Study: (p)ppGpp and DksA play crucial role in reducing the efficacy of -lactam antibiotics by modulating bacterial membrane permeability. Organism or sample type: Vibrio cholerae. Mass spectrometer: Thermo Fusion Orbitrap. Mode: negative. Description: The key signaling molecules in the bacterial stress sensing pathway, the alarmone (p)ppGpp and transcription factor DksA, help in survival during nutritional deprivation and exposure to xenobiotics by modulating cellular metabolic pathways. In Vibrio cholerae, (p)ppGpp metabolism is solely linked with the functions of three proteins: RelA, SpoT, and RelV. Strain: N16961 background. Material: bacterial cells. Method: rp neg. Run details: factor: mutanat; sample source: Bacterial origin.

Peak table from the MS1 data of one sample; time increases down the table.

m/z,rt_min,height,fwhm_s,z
114.9896,12.11,8.9e3,11,-
352.9123,12.11,8.8e3,32,-
192.8896,12.11,8.0e3,23,-
560.8865,12.11,7.9e3,23,3
419.8755,12.11,7.2e3,19,-
239.9876,12.11,6.8e3,34,-
216.9220,12.11,6.7e3,30,-
358.8611,12.11,6.3e3,39,-
601.2653,12.11,5.7e3,11,-
362.9411,12.14,3.0e4,48,-
157.0117,12.14,2.7e4,57,-
436.8772,12.14,1.9e4,32,-
531.8836,12.14,1.8e4,37,-
644.8516,12.14,1.5e4,30,-
91.0141,12.14,1.4e4,20,-
406.8813,12.14,1.1e4,27,-
384.8634,12.14,1.0e4,39,-
311.9347,12.14,1.0e4,28,-
296.8905,12.14,7.9e3,46,-
661.8415,12.14,7.5e3,20,-
284.9248,12.14,7.4e3,32,-
322.8932,12.14,6.6e3,43,-
224.9993,12.14,6.6e3,55,-
316.8757,12.14,6.1e3,36,-
231.8958,12.14,5.8e3,18,-
609.8279,12.14,5.2e3,28,-
401.8534,12.14,4.9e3,32,-
469.8413,12.14,4.2e3,25,-
146.9437,12.14,3.8e3,14,-
576.8640,12.17,2.8e4,30,-
394.8920,12.17,2.5e4,43,-
462.8799,12.17,2.0e4,34,-
402.8852,12.17,1.9e4,25,-
370.8869,12.17,1.3e4,27,-
599.8712,12.17,1.1e4,43,-
492.8992,12.17,1.1e4,23,-
170.9442,12.17,1.0e4,51,-
485.8873,12.17,1.0e4,41,-
392.8565,12.17,9.9e3,27,-
712.8386,12.17,9.7e3,28,-
453.8673,12.17,9.5e3,30,-
660.8251,12.17,9.2e3,21,-
326.8659,12.17,9.0e3,18,-
249.9640,12.17,7.8e3,41,-
137.0355,12.17,7.2e3,50,-
394.8533,12.17,6.9e3,32,-
452.8511,12.17,6.9e3,34,-
254.9058,12.17,6.5e3,50,-
317.9515,12.17,6.3e3,50,-
145.9496,12.17,5.7e3,62,-
294.9536,12.19,3.1e4,50,-
306.9193,12.19,2.9e4,58,-
174.0020,12.19,2.6e4,55,-
582.8810,12.19,1.9e4,44,-
162.9398,12.19,1.5e4,39,-
311.9437,12.19,1.2e4,41,-
268.9072,12.19,1.1e4,30,-
198.9316,12.19,9.5e3,34,-
339.8834,12.19,6.3e3,35,-
396.8519,12.19,5.2e3,18,-
360.9744,12.19,4.7e3,25,-
90.9927,12.22,1.2e4,23,-
308.9163,12.22,1.1e4,44,-
572.8522,12.22,1.1e4,34,-
396.8911,12.22,7.9e3,41,-
325.9065,12.22,7.1e3,53,-
130.9575,12.22,5.5e3,50,-
589.8426,12.22,5.1e3,34,-
264.9346,12.25,1.9e4,39,-
323.9094,12.25,1.8e4,74,-
379.9311,12.25,1.3e4,32,-
547.8575,12.25,1.2e4,35,-
90.9953,12.25,9.2e3,20,-
521.8547,12.25,7.1e3,37,-
196.9470,12.25,5.7e3,25,-
588.8260,12.25,5.7e3,34,-
332.9221,12.28,1.9e4,32,-
400.9096,12.28,1.4e4,35,-
468.8969,12.28,1.3e4,35,-
598.8548,12.28,1.2e4,37,-
430.9285,12.28,8.9e3,32,-
615.8451,12.28,7.9e3,30,-
459.8844,12.28,7.8e3,46,-
257.9191,12.28,6.8e3,39,-
91.2344,12.28,6.2e3,25,-
640.8400,12.28,6.2e3,30,-
172.9413,12.28,5.7e3,27,-
408.8873,12.28,5.5e3,43,-
147.9700,12.28,5.2e3,57,-
179.0350,12.28,4.2e3,16,-
683.8324,12.28,3.9e3,20,-
520.9105,12.31,1.5e4,46,-
504.8647,12.31,1.4e4,37,-
147.9628,12.31,1.3e4,66,-
391.8969,12.31,1.3e4,50,-
204.9568,12.31,9.4e3,58,-
328.9039,12.31,8.2e3,46,-
146.9828,12.31,7.6e3,32,-
480.8864,12.31,6.9e3,37,-
438.8742,12.31,5.8e3,35,-
475.8585,12.31,4.7e3,19,-
366.9023,12.31,4.4e3,41,-
130.9790,12.31,3.9e3,14,-
154.9741,12.34,2.6e4,50,-
442.8941,12.34,1.3e4,46,-
214.9534,12.34,6.9e3,64,-
777.0799,12.34,6.8e3,19,-
578.8691,12.34,6.8e3,25,-
313.8807,12.34,5.6e3,41,-
447.9188,12.34,4.9e3,50,-
413.8814,12.34,4.3e3,12,-
656.8134,12.34,4.3e3,21,-
159.9862,12.34,3.8e3,16,-
428.8724,12.34,3.5e3,11,-
110.9848,12.34,3.1e3,12,-
374.9067,12.37,1.6e4,48,-
469.9132,12.37,1.5e4,48,-
240.9289,12.37,1.3e4,50,-
536.8845,12.37,1.1e4,39,-
650.8684,12.37,9.8e3,41,-
666.8426,12.37,7.6e3,28,-
444.8910,12.37,4.8e3,39,-
543.8456,12.37,4.1e3,16,-
132.8677,12.40,2.6e4,9,-
255.9220,12.40,1.6e4,53,-
349.9122,12.40,1.0e4,41,-
458.8683,12.40,8.8e3,19,-
172.9579,12.40,6.0e3,37,-
498.9161,12.40,5.9e3,18,-
547.9575,12.40,5.1e3,19,-
104.0351,12.40,4.2e3,16,-
367.9066,12.40,4.1e3,48,-
526.8562,12.40,4.0e3,21,-
452.9230,12.43,2.6e4,48,-
418.9160,12.43,9.5e3,46,-
281.9248,12.43,8.0e3,32,-
244.9717,12.43,6.6e3,35,-
604.8720,12.43,6.1e3,34,-
390.8809,12.43,5.6e3,32,-
667.8589,12.43,4.7e3,21,-
524.9304,12.43,4.4e3,28,-
605.8164,12.43,3.4e3,23,-
476.8745,12.43,3.2e3,21,-
90.9952,12.46,1.0e4,28,-
90.7736,12.46,5.2e3,30,-
434.8901,12.46,4.2e3,12,-
401.9257,12.49,2.4e4,62,-
280.9383,12.49,1.2e4,28,-
417.8997,12.49,1.0e4,35,-
510.8817,12.49,9.4e3,37,-
330.9210,12.49,5.4e3,21,-
166.9941,12.49,4.4e3,41,-
163.9287,12.49,2.9e3,12,-
114.9897,12.52,8.3e3,32,-
548.8737,12.52,6.0e3,41,-
364.8781,12.52,5.0e3,44,-
136.9834,12.52,3.4e3,23,-
136.8630,12.55,2.0e4,21,-
588.8980,12.55,9.7e3,53,-
174.8287,12.55,6.9e3,12,-
201.9324,12.55,5.7e3,21,-
527.8720,12.55,5.1e3,55,-
393.8940,12.55,4.4e3,48,-
91.0142,12.58,1.6e4,39,-
407.8712,12.58,5.8e3,34,-
181.9766,12.58,5.2e3,41,-
409.5081,12.58,4.6e3,14,-
232.9445,12.58,4.0e3,25,-
507.8757,12.58,4.0e3,19,-
315.9338,12.58,3.6e3,16,-
204.9246,12.61,5.8e3,60,-
784.1499,12.61,3.8e3,14,-
646.8566,12.61,3.8e3,14,-
272.9122,12.61,3.2e3,12,-
177.0403,12.61,2.8e3,12,-
237.9562,12.64,4.5e3,12,-
554.8910,12.64,3.9e3,27,-
570.8648,12.64,3.2e3,12,-
133.0141,12.64,2.9e3,12,-
130.9440,12.67,3.5e4,27,-
134.0471,12.67,3.1e4,69,-
553.8746,12.67,6.9e3,50,-
136.8619,12.67,6.7e3,66,-
340.8996,12.67,6.0e3,62,-
91.2349,12.67,5.9e3,28,-
315.8777,12.67,3.9e3,30,-
455.8640,12.67,3.4e3,7,-
155.0712,12.67,3.4e3,16,-
385.9389,12.67,3.4e3,19,-
777.5810,12.67,3.2e3,21,-
100.9334,12.70,3.5e4,19,-
388.8914,12.70,4.5e3,27,-
584.1740,12.70,3.9e3,14,-
146.9385,12.73,3.1e4,55,-
202.9610,12.73,5.0e3,43,-
595.8598,12.73,4.4e3,21,-
111.0086,12.73,3.4e3,37,-
221.9029,12.76,3.7e3,19,-
113.0003,12.76,3.3e3,14,-
330.8993,12.76,3.2e3,12,-
